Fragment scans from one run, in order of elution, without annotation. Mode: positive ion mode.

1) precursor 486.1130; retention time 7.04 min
strong (>30%): 448.118 450.112 484.092
medium (5-30%): 239.124 329.143 405.085 406.094 439.234 447.110 449.117 452.104 483.060
weak (<5%): 240.758 251.161

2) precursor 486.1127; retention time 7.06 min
strong (>30%): 484.094
medium (5-30%): 220.115 448.117 450.115 452.112
weak (<5%): 449.118 451.120

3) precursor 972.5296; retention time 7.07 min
strong (>30%): 359.165 478.049 480.054 482.062 484.058 484.092 514.024 516.020 518.018 621.261 703.336 735.363 753.371 754.374

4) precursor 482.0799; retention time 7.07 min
strong (>30%): 448.117 450.116 480.062
medium (5-30%): 102.054 121.099 191.173 220.120 277.088 404.664 405.093 444.084 449.119 476.331 479.050

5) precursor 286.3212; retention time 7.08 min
strong (>30%): 97.063 123.112 132.997 199.105 201.186 211.095 238.033 260.314 284.327
medium (5-30%): 95.085 188.962 220.934 229.072 268.296

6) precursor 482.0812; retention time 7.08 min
strong (>30%): 480.063
medium (5-30%): 444.086 448.110 450.118
weak (<5%): 445.087 449.082

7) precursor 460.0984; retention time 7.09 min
strong (>30%): 139.029 160.087 175.007 177.004 196.064 234.043 371.048 426.054 428.053 429.057 430.048 430.080 432.082
medium (5-30%): 235.041

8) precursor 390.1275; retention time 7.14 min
strong (>30%): 151.094 233.111 270.976 272.134 311.251 330.685 331.684 334.157 348.095 352.126 354.109 365.192 369.686 388.079

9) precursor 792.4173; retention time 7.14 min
strong (>30%): 356.147 390.111 392.117 428.103 430.100 774.372 775.374 776.364
medium (5-30%): 217.117 227.107 228.140 289.132 408.214 777.373

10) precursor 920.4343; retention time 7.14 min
strong (>30%): 428.099 432.098 478.047 480.042 482.035 516.027 518.022 554.011 677.982 791.000 821.326 859.397 902.387 902.475

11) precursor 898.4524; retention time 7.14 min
strong (>30%): 288.920 377.168 428.119 450.121 452.125 453.117 454.119 488.104 489.113 490.087 494.567 643.275 848.369 880.395

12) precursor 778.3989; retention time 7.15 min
strong (>30%): 368.126 370.133 372.138 374.144 406.123 408.119 410.115 760.355 762.355
medium (5-30%): 355.277 369.290 371.133 409.118 412.113

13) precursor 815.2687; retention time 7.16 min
strong (>30%): 406.123 408.120 410.117
medium (5-30%): 334.168 370.145 372.142 374.140 407.126 409.122 411.119 412.113

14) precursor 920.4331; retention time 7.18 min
strong (>30%): 478.045 480.051 514.027 516.020 518.017
medium (5-30%): 392.136 428.105 430.097 479.049 517.012 519.035 789.999 916.429 917.429

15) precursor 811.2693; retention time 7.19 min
strong (>30%): 406.039 408.036
medium (5-30%): 334.100 370.067 372.065 402.008 404.004 407.041 409.039 410.032
weak (<5%): 411.033

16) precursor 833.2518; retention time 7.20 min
strong (>30%): 356.077 392.046 428.016 430.014 432.010
medium (5-30%): 357.079 358.074 390.014 394.042 423.985 425.980 429.018 431.015 433.012

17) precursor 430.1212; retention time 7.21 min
strong (>30%): 356.002 391.965 393.959 427.925
medium (5-30%): 357.009 358.000 359.002 389.930 390.932 391.932 392.966 394.961 395.956
weak (<5%): 359.998

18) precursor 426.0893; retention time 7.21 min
strong (>30%): 387.935 389.931 391.963 423.896
medium (5-30%): 356.003 357.997 388.939 390.932 391.932 392.962 393.959 405.950 407.948 409.947

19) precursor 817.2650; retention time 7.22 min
strong (>30%): 405.919 405.949 407.949 409.945 411.944
medium (5-30%): 369.996 371.991 373.986 403.920 404.924 406.957 408.951 410.949 412.947

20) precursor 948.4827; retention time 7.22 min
strong (>30%): 532.003 600.047 751.007 795.929 847.996 851.016 886.082 890.051 919.990 931.049 934.026 934.996 936.017 946.028

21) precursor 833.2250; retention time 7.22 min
strong (>30%): 356.002 423.898 425.893 427.891 427.925 429.923 431.920
medium (5-30%): 357.999 389.932 393.962 426.896 428.889 428.930 430.924

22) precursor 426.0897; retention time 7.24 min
strong (>30%): 388.016 390.013
medium (5-30%): 355.211 389.015 391.013 392.012 423.985

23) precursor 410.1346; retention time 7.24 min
strong (>30%): 370.030 372.065 407.999 408.034
medium (5-30%): 273.048 275.044 311.004 332.066 369.038 371.035 372.028 373.069 374.060 407.007

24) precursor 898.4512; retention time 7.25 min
strong (>30%): 171.988 359.081 377.090 378.093 388.015 390.013 409.111 553.115 675.165 707.177 766.140 848.203 880.221 881.221

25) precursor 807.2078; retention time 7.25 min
strong (>30%): 402.007 404.004 406.002
medium (5-30%): 196.021 198.022 273.042 324.036 366.040 368.034 403.011 405.007 407.007 407.999 408.033

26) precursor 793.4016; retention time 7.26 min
strong (>30%): 691.297 692.299
medium (5-30%): 388.078 388.113 398.056 400.064 453.682 521.842 620.773 688.086 693.305 694.314 775.360 777.355

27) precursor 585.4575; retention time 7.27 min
strong (>30%): 184.126 198.129 236.014 249.093 253.152 261.083 280.911 371.093 385.082 523.029 534.203 545.291 553.834 564.394

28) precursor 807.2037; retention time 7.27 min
strong (>30%): 402.092 404.087 406.084
medium (5-30%): 157.100 236.060 275.089 326.116 336.201 355.278 366.112 368.111 400.066 407.086 408.081

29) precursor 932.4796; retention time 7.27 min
strong (>30%): 928.466 930.439
medium (5-30%): 377.169 477.185 478.190 494.188 508.211 521.213 526.225 527.223 880.402 894.416 912.428 929.462

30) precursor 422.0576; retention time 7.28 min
strong (>30%): 388.096 390.094
medium (5-30%): 131.088 139.037 157.040 198.061 213.028 257.073 313.150 355.281 382.248 389.097 420.039 420.120

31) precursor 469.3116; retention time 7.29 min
strong (>30%): 146.114 155.031 175.122 196.937 211.063 232.927 269.080 335.115 352.219 357.261 437.262 437.691 466.537 467.532

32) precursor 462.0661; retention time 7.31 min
strong (>30%): 390.095 424.073 426.069 428.069
medium (5-30%): 131.006 160.068 239.032 388.096 389.102 423.048 425.077 427.077 429.064 460.049

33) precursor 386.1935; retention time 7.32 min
strong (>30%): 196.063 198.062 210.075 249.187 272.226 350.200 352.198 368.333 384.167
medium (5-30%): 309.231 310.187 347.179 348.162 352.122

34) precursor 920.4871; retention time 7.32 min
strong (>30%): 440.054 444.083 478.058 480.051 482.053 486.083 513.270 526.208 545.239 645.309 902.445 904.440 917.421 918.517

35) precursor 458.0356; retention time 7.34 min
strong (>30%): 420.040 422.038 423.042 424.036
medium (5-30%): 388.098 421.043 424.074 425.037 426.033 426.069

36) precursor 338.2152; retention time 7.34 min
strong (>30%): 302.222 304.219 336.179
medium (5-30%): 135.006 147.063 170.106 170.152 209.084 218.871 262.218 275.222 293.150 299.187 303.227

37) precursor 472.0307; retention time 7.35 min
strong (>30%): 194.049 400.053 434.035 435.036 436.032 438.027
medium (5-30%): 236.054 358.048 398.053 402.060 437.035 439.035 470.004 470.275

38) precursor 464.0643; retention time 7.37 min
strong (>30%): 424.037 426.033 426.070 427.073 428.065
medium (5-30%): 390.091 392.084 423.043 425.038 425.071 427.045 429.070 430.062 462.046

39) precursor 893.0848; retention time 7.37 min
strong (>30%): 420.042 422.038 424.036 456.018 458.016 460.013
medium (5-30%): 421.044 423.041 424.070 426.069 457.021 459.018 462.012 462.046

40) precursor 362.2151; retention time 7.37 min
strong (>30%): 104.061 156.174 167.044 192.999 198.185 284.211 305.160 322.186
medium (5-30%): 127.036 131.088 158.964 159.114 233.215 284.092

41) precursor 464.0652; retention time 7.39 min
strong (>30%): 424.036 426.070 427.073 428.067
medium (5-30%): 352.120 354.115 390.095 423.042 424.071 425.038 425.077 429.074 430.063 462.047

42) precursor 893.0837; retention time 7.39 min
strong (>30%): 420.042 422.040 456.018 458.017 460.013
medium (5-30%): 421.046 423.042 424.037 424.068 426.070 457.021 459.018 461.017 462.045

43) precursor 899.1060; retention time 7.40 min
strong (>30%): 422.039 424.036 424.069 426.069 428.068 458.015 460.015 462.046 464.044
medium (5-30%): 390.093 423.043 459.017 461.019 463.049

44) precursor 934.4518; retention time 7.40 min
strong (>30%): 196.065 226.945 238.076 373.039 407.022 409.017 422.039 498.086 500.086 502.084 834.328
medium (5-30%): 468.059 504.085 932.428

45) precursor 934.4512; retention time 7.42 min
strong (>30%): 238.074 240.074 371.049 411.019 452.106 498.082 500.085 502.081 524.067 525.076 528.060 916.405 932.407
medium (5-30%): 833.357

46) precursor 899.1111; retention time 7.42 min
strong (>30%): 420.042 422.037 424.037 424.067 426.069 428.070 458.015 460.010 460.051 462.044 464.045
medium (5-30%): 388.092 390.092 423.038

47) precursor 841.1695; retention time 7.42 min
strong (>30%): 404.105 406.103 408.103 436.035 438.032
medium (5-30%): 368.129 400.056 402.089 405.109 407.107 430.083 434.038 438.061 440.064

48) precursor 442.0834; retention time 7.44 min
strong (>30%): 196.046 402.086 404.089 405.092 406.088 440.066
medium (5-30%): 121.100 141.027 194.048 232.023 362.082 402.048 403.064 408.083

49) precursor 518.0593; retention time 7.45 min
strong (>30%): 480.064 482.061 483.061 484.057
medium (5-30%): 237.060 339.032 404.088 438.033 440.083 448.112 481.055 485.053 485.093 516.049

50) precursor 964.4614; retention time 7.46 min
strong (>30%): 426.085 593.251 903.472 936.432 937.428 942.484 943.492 944.464 960.504 960.615 960.751 961.514 962.391 962.491

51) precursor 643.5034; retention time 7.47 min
strong (>30%): 235.140 246.140 301.849 338.109 404.121 433.503 444.651 469.709 487.710 520.038 529.709 628.291 641.366 641.422

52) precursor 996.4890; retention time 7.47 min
strong (>30%): 243.142 281.148 447.332 530.201 548.209 604.155 898.356 934.409 935.387 949.419 966.443 967.436 978.457 993.445

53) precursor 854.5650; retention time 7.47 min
strong (>30%): 263.083 266.123 292.262 392.315 448.097 452.076 458.012 506.337 567.420 621.400 804.503 805.488 806.490 838.520

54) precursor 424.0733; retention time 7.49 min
strong (>30%): 390.113 392.102 422.057
medium (5-30%): 99.981 157.041 192.179 288.934 305.064 316.922 369.105 386.074 388.077 393.094 406.103

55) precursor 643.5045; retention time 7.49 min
strong (>30%): 175.098 190.154 245.113 260.048 263.083 281.148 297.147 459.213 478.746 495.725 526.142 607.786 620.584 621.299

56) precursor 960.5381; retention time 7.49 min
strong (>30%): 942.485 943.485 943.554 945.477
medium (5-30%): 388.197 430.203 612.313 741.315 772.354 856.487 912.445 946.509 957.434 958.413

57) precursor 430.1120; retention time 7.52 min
strong (>30%): 392.125 394.121
medium (5-30%): 127.031 292.006 384.328 390.110 391.678 393.122 395.126 396.120 398.061 398.119 427.295 428.085

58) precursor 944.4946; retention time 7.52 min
strong (>30%): 277.078 345.143 364.154 463.188 476.198 512.202 532.207 542.347 681.350 693.332 876.395 890.402 940.469 941.496

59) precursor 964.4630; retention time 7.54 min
strong (>30%): 431.185 864.378 902.422 903.445 943.487 944.500 945.471 946.405 947.392 948.422 960.505 961.494 962.384 962.494

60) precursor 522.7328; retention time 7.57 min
strong (>30%): 497.688 498.690 513.704 514.704
medium (5-30%): 172.133 220.118 345.146 377.168 434.031 438.134 474.167 498.188 514.212 515.216

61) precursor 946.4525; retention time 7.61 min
strong (>30%): 928.410 944.447
medium (5-30%): 318.014 356.061 494.202 508.207 512.194 526.216 845.353 896.368 930.408 942.460 943.454 943.988

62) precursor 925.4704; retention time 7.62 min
strong (>30%): 357.144 655.278 875.385 876.394 906.424 907.410 922.009
medium (5-30%): 358.143 455.195 501.189 756.272 856.394 874.396 908.480

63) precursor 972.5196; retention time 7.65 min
strong (>30%): 239.037 409.197 505.192 508.204 522.193 641.238 703.347 709.345 721.332 735.349 753.381 926.457 968.439 969.429

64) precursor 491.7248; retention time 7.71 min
strong (>30%): 276.067 287.071 294.078 306.067 329.115 425.650 426.154 441.661 466.687 468.194 475.695 482.697 483.198 484.695

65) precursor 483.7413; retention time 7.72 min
strong (>30%): 458.700 459.198 474.713 475.218
medium (5-30%): 163.148 359.163 377.171 399.139 417.658 459.702 467.710 469.212 475.713 481.269

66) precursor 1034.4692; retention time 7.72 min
strong (>30%): 944.389 945.398 966.437 967.435 968.439
medium (5-30%): 691.297 888.364 940.370 946.392 947.385 969.432 988.417 989.410 990.419

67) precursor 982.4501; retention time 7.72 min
strong (>30%): 426.142 474.180 563.111 565.119 591.141 592.173 623.178 719.301 881.385 920.394 937.450 938.365 964.362 966.393

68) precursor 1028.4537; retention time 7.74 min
strong (>30%): 944.392 966.435 988.424
medium (5-30%): 563.112 564.115 591.147 595.138 623.171 691.297 938.371 939.384 967.440 982.403 983.419

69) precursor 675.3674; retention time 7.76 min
strong (>30%): 323.083 349.117 395.109 396.111 420.662 445.692 509.188 571.837 628.792 640.279 653.749 665.783 666.317 673.416

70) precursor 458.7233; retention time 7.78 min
strong (>30%): 390.113 426.088
medium (5-30%): 129.067 177.094 208.118 221.127 367.951 370.655 399.656 419.235 422.027 440.078 442.077 456.692

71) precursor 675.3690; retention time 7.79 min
strong (>30%): 186.113 231.116 242.918 262.058 306.075 333.924 355.134 394.086 408.205 465.233 530.176 578.285 601.906 658.260

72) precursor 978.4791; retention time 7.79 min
strong (>30%): 320.079 430.084 495.224 539.094 735.312 851.435 888.437 916.445 934.445 946.454 950.435 951.443 976.408 976.492

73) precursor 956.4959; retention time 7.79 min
strong (>30%): 377.171 409.108 441.140 496.202 525.158 541.230 645.301 677.327 763.351 894.459 910.453 929.452 953.388 954.426

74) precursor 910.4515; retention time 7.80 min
strong (>30%): 392.109 428.085 430.082 464.060 466.059 467.063 468.056 892.404
medium (5-30%): 390.110 393.113 394.105 429.088 431.088 465.068

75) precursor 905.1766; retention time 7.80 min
strong (>30%): 390.110 392.108 426.087 428.086 462.065 464.063 466.059
medium (5-30%): 393.113 394.103 429.090 430.082 463.067 465.064 468.053

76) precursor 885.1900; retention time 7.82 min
strong (>30%): 406.104 408.100 442.079 444.079
medium (5-30%): 368.125 370.127 404.108 407.107 409.107 410.099 440.082 443.082 445.079 446.073

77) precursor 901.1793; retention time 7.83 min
strong (>30%): 390.110 392.110 426.091 428.085 462.065 463.068 464.062 466.058
medium (5-30%): 304.188 391.113 394.107 458.035 460.029 465.062

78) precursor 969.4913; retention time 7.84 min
strong (>30%): 966.435 967.437
medium (5-30%): 314.149 377.170 501.181 519.192 529.174 551.216 656.315 718.295 837.329 919.415 951.433 952.445

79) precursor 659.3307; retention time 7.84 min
strong (>30%): 657.304
medium (5-30%): 172.077 208.141 319.222 346.130 351.114 364.170 367.898 378.095 462.713 543.712 585.359 621.345 643.242

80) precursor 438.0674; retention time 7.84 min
strong (>30%): 400.076 402.073 404.106 406.103
medium (5-30%): 194.049 360.060 368.129 401.077 403.075 405.108 436.051

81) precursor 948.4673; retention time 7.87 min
strong (>30%): 862.347 944.455 945.461
medium (5-30%): 476.179 508.207 526.218 527.227 733.311 847.372 886.414 894.404 908.433 930.429 946.447

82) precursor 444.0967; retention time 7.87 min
strong (>30%): 404.069 404.106 405.073 406.072 406.102 407.071 407.109 408.098 442.079
medium (5-30%): 195.050 370.121 372.124 403.076 442.042

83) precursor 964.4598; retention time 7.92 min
strong (>30%): 157.043 163.106 226.949 242.924 319.129 424.918 649.257 681.319 765.330 865.396 868.353 902.433 960.466 962.397

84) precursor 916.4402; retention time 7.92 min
strong (>30%): 179.049 222.131 226.949 452.101 475.220 515.337 816.313 863.395 883.231 898.380 900.430 912.436 913.441 914.428

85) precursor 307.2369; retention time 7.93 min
strong (>30%): 144.021 304.218 305.157 305.270
medium (5-30%): 170.124 225.905 243.132 305.052 305.101 305.211 305.302

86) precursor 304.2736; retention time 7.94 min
strong (>30%): 123.054 144.865 148.934 183.063 214.165 253.213 285.102 301.686

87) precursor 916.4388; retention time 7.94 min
strong (>30%): 172.022 359.169 514.338 529.378 626.293 863.373 866.453 898.393 912.424 913.023 913.424
medium (5-30%): 312.916 395.188 850.400

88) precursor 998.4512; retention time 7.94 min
strong (>30%): 395.196 438.181 441.261 476.179 528.288 564.275 581.188 833.342 937.392 980.387 981.412 994.430 995.505 996.480

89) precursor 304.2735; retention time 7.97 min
strong (>30%): 135.926 156.983 161.104 179.195 201.124 220.943 227.212 237.888 244.889 248.042 256.886 263.894 286.179 301.748

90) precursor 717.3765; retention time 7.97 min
strong (>30%): 715.347
medium (5-30%): 643.389 644.397 645.391
weak (<5%): 679.373

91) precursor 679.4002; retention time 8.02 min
strong (>30%): 151.107 172.030 175.043 223.046 297.093 331.141 333.209 396.116 460.469 467.263 588.351 642.295 672.322 677.495

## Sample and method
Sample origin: Cyanobacteria
Acquired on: maXis
Preparation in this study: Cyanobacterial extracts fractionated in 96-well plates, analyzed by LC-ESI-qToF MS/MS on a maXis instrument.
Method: LC-ESI-qToF MS/MS, maXis
Project: Cyanobacteria
